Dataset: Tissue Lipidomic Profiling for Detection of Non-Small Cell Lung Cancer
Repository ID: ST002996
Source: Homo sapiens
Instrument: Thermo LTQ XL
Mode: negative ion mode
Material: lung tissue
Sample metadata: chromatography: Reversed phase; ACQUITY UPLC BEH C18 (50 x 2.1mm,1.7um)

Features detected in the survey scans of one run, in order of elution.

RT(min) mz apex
13.11 112.9976 4.0e4
13.13 764.6016 3.7e4
13.16 618.5809 9.1e4
13.16 824.5820 3.1e4
13.20 769.6221 2.2e5
13.20 109.9979 3.0e4
13.22 784.6078 2.1e5
13.22 733.6094 6.4e4
13.22 862.6441 3.7e4
13.26 338.1967 4.4e4
13.26 150.9900 3.1e4
13.26 172.0251 2.8e4
13.29 890.6385 2.1e5
13.29 860.6377 2.1e5
13.29 870.6641 1.2e5
13.29 990.7082 9.4e4
13.29 919.6241 8.7e4
13.29 896.6748 8.3e4
13.29 858.5914 6.6e4
13.29 797.9644 6.6e4
13.29 764.5559 4.7e4
13.29 151.0385 3.1e4
13.31 133.9980 5.6e5
13.31 693.6125 2.4e5
13.31 922.6568 2.3e5
13.31 847.6449 1.9e5
13.31 886.6524 1.8e5
13.31 912.6695 1.4e5
13.31 753.5601 1.4e5
13.31 770.6250 1.1e5
13.31 706.5903 1.1e5
13.31 817.6429 6.7e4
13.31 743.6071 6.4e4
13.31 894.6623 6.2e4
13.31 269.2116 5.2e4
13.31 836.6256 4.5e4
13.31 863.6847 4.4e4
13.31 112.0023 4.2e4
13.31 189.0069 4.1e4
13.31 127.0133 3.1e4
